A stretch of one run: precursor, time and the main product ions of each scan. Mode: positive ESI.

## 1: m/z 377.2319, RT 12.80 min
> [111.082 27]
> [123.045 15]
> [136.118 17]
> [180.104 17]
> [235.081 14]
> [249.102 16]
> [264.175 15]
> [311.050 15]
> [320.169 15]
> [359.253 18]
> [374.344 15]
> [375.214 34]
> [375.248 100]
> [375.323 24]

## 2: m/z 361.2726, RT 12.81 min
> [90.980 39]
> [107.058 34]
> [124.096 42]
> [158.964 100]
> [159.971 36]
> [193.082 35]
> [249.140 35]
> [274.711 35]
> [289.269 36]
> [305.130 47]
> [313.201 53]
> [317.206 39]
> [359.251 56]
> [361.267 46]

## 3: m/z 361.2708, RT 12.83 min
> [115.949 58]
> [119.014 60]
> [147.084 60]
> [161.091 66]
> [204.106 71]
> [212.116 60]
> [219.027 62]
> [222.974 66]
> [223.090 61]
> [303.158 90]
> [305.136 79]
> [313.204 61]
> [359.234 100]
> [361.275 69]

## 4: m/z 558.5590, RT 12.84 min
> [158.966 61]
> [177.088 27]
> [226.950 75]
> [285.027 33]
> [285.110 37]
> [346.320 27]
> [499.458 31]
> [539.525 27]
> [555.357 35]
> [555.390 32]
> [555.400 29]
> [555.434 46]
> [555.476 34]
> [558.558 100]

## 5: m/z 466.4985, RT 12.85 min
> [101.140 3]
> [226.954 3]
> [237.112 3]
> [242.248 5]
> [256.266 4]
> [270.275 3]
> [304.271 3]
> [331.186 3]
> [335.228 4]
> [463.302 4]
> [464.306 12]
> [464.380 3]
> [464.459 3]
> [466.500 100]

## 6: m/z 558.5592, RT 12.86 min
> [104.995 28]
> [216.925 42]
> [307.009 28]
> [355.180 30]
> [359.262 28]
> [363.245 28]
> [390.301 39]
> [445.241 35]
> [487.410 41]
> [502.353 29]
> [555.362 43]
> [556.355 71]
> [556.398 51]
> [558.553 100]

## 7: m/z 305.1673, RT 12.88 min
> [95.086 58]
> [109.102 60]
> [121.092 48]
> [132.991 69]
> [212.237 100]
> [237.117 60]
> [237.142 46]
> [257.157 48]
> [261.149 60]
> [264.161 74]
> [275.096 68]
> [277.097 54]
> [302.942 49]
> [303.180 68]

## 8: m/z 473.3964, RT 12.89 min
> [116.055 36]
> [135.003 33]
> [158.963 41]
> [172.113 71]
> [317.209 48]
> [362.249 34]
> [403.313 35]
> [411.295 35]
> [413.333 40]
> [415.274 43]
> [429.288 34]
> [457.325 49]
> [471.258 44]
> [473.398 100]

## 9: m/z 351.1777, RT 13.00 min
> [104.010 42]
> [123.043 40]
> [137.066 44]
> [144.084 46]
> [158.960 42]
> [166.115 44]
> [167.071 64]
> [172.107 51]
> [177.162 35]
> [213.009 58]
> [215.039 48]
> [235.133 38]
> [291.161 39]
> [349.187 100]

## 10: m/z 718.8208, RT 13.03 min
> [226.954 52]
> [259.284 19]
> [280.177 20]
> [297.212 22]
> [410.194 18]
> [419.314 18]
> [430.904 22]
> [438.198 20]
> [447.900 21]
> [680.417 18]
> [715.606 24]
> [716.611 23]
> [716.808 18]
> [718.815 100]

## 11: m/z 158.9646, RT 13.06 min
> [50.073 15]
> [103.052 43]
> [118.076 36]
> [131.064 47]
> [135.054 50]
> [145.076 76]
> [146.083 100]
> [157.089 48]

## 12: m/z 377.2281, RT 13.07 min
> [112.047 22]
> [123.095 27]
> [159.078 23]
> [173.019 23]
> [193.092 21]
> [207.137 29]
> [235.133 25]
> [249.108 22]
> [252.126 21]
> [317.210 26]
> [319.144 27]
> [347.220 21]
> [359.178 22]
> [375.238 100]

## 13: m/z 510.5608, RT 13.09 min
> [151.108 6]
> [254.285 14]
> [255.288 6]
> [258.278 7]
> [261.114 7]
> [282.323 7]
> [284.289 7]
> [286.315 15]
> [464.525 7]
> [492.552 12]
> [507.332 8]
> [508.336 12]
> [508.545 46]
> [510.561 100]

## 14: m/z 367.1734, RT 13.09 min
> [109.101 41]
> [123.043 72]
> [125.093 37]
> [139.033 37]
> [165.091 39]
> [193.081 36]
> [205.165 41]
> [209.063 45]
> [221.849 37]
> [237.107 36]
> [277.180 40]
> [305.164 39]
> [307.177 39]
> [365.193 100]

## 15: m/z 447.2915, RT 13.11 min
> [178.989 11]
> [186.969 8]
> [242.924 8]
> [261.021 9]
> [308.178 9]
> [315.019 9]
> [380.216 8]
> [389.218 8]
> [401.266 10]
> [444.359 10]
> [445.269 22]
> [445.325 25]
> [445.350 17]
> [447.293 100]

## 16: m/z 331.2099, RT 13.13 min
> [175.070 22]
> [179.069 21]
> [184.114 16]
> [187.056 10]
> [197.098 13]
> [218.026 7]
> [229.105 13]
> [239.798 19]
> [258.134 12]
> [291.115 16]
> [306.131 15]
> [329.189 28]
> [331.207 100]

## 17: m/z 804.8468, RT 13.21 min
> [101.061 23]
> [226.950 100]
> [227.952 27]
> [242.923 25]
> [320.219 24]
> [362.926 34]
> [363.931 25]
> [364.254 24]
> [378.891 28]
> [382.190 24]
> [446.901 28]
> [498.901 45]
> [702.879 35]
> [802.360 24]

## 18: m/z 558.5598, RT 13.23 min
> [158.963 27]
> [174.930 30]
> [180.893 26]
> [220.934 88]
> [233.123 36]
> [288.923 100]
> [301.164 29]
> [305.170 28]
> [340.194 29]
> [356.929 27]
> [432.775 26]
> [503.767 26]
> [522.312 32]
> [558.554 56]

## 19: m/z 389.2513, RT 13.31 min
> [95.989 32]
> [142.086 32]
> [149.035 29]
> [183.968 30]
> [189.097 30]
> [219.964 37]
> [232.931 29]
> [234.069 27]
> [251.084 28]
> [266.012 29]
> [272.932 34]
> [318.873 28]
> [331.206 29]
> [389.255 100]

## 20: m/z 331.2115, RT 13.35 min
> [113.001 84]
> [127.893 71]
> [149.965 86]
> [154.963 83]
> [174.951 97]
> [234.940 100]
> [241.938 83]
> [245.087 71]
> [274.133 93]
> [284.897 67]
> [297.359 83]
> [302.782 67]
> [306.960 76]
> [307.134 71]

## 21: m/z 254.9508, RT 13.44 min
> [123.031 47]
> [123.084 53]
> [124.013 55]
> [134.943 57]
> [139.966 44]
> [162.140 45]
> [173.937 61]
> [183.914 55]
> [198.932 100]
> [201.859 47]
> [203.923 47]
> [222.908 48]
> [229.086 74]
> [234.961 49]

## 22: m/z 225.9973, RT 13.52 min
> [77.112 40]
> [92.027 45]
> [102.931 45]
> [118.937 53]
> [130.952 50]
> [133.973 41]
> [138.963 100]
> [148.948 43]
> [156.975 78]
> [157.993 44]
> [166.932 43]
> [168.923 47]
> [170.962 61]
> [174.984 59]

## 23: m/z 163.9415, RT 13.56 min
> [79.886 100]
> [96.911 3]
> [103.957 24]
> [116.968 22]
> [117.065 22]
> [134.910 22]
> [135.091 25]

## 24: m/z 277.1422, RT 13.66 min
> [148.921 40]
> [166.084 42]
> [167.916 48]
> [168.930 50]
> [183.908 100]
> [193.909 47]
> [198.932 43]
> [210.897 40]
> [214.951 45]
> [216.952 40]
> [218.938 42]
> [233.913 51]
> [234.955 50]
> [236.949 52]

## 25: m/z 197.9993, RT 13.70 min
> [106.994 20]
> [116.931 20]
> [120.936 19]
> [120.955 32]
> [121.951 16]
> [134.948 17]
> [136.932 22]
> [138.960 36]
> [156.028 18]
> [156.975 23]
> [157.963 20]
> [158.970 73]
> [174.975 100]
> [176.982 17]

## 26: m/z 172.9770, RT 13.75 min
> [98.973 48]
> [112.955 52]
> [114.011 53]
> [115.093 51]
> [116.966 43]
> [120.952 47]
> [127.889 46]
> [130.011 51]
> [131.979 43]
> [133.014 49]
> [138.952 83]
> [150.016 54]
> [154.928 100]
> [156.963 66]

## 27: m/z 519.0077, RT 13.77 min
> [215.106 54]
> [345.783 45]
> [386.975 54]
> [414.948 48]
> [442.979 60]
> [444.296 43]
> [446.816 50]
> [448.113 57]
> [451.491 88]
> [457.890 46]
> [460.487 45]
> [470.255 48]
> [482.509 63]
> [498.495 100]

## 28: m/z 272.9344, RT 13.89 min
> [113.043 32]
> [142.127 41]
> [157.102 34]
> [198.941 37]
> [202.876 39]
> [216.942 100]
> [222.002 34]
> [224.930 56]
> [224.951 43]
> [234.956 92]
> [243.905 48]
> [244.939 58]
> [252.856 37]
> [252.961 36]

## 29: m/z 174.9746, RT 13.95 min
> [98.959 31]
> [100.935 33]
> [114.952 50]
> [116.990 60]
> [117.055 11]
> [122.956 34]
> [138.955 46]
> [154.953 32]
> [156.965 39]
> [174.975 100]

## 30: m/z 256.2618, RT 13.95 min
> [101.950 51]
> [134.940 60]
> [158.958 41]
> [165.129 43]
> [165.900 41]
> [171.103 48]
> [175.109 48]
> [203.935 50]
> [209.959 54]
> [216.926 100]
> [216.947 55]
> [219.943 42]
> [234.937 65]
> [235.943 54]

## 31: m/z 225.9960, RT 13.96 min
> [98.961 39]
> [127.979 46]
> [138.966 81]
> [140.963 44]
> [144.902 39]
> [156.982 45]
> [160.951 39]
> [166.957 78]
> [171.908 55]
> [174.984 100]
> [181.048 47]
> [192.879 47]
> [207.036 40]
> [209.956 49]

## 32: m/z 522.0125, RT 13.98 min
> [310.878 39]
> [386.478 46]
> [395.482 37]
> [413.263 59]
> [425.831 38]
> [442.487 100]
> [451.477 39]
> [451.510 52]
> [452.484 41]
> [457.340 45]
> [473.189 40]
> [480.491 42]
> [498.489 52]
> [508.517 50]

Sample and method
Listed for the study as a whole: Acropora, Porites
MS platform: maXis
Preparation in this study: Tissue discs extracted in 70% methanol/30% water; Bruker maXis qTOF, water-acetonitrile gradient with 0.1% formic acid, 0.5 ml/min, positive mode data-dependent MS/MS.
Sample: setting: Malden island; material: coral or algae tissue disc; method: maXis qTOF positive mode; extract: 70% methanol; transect sample: E
Data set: Southern Line Islands Coral Interactions metabolome
Repository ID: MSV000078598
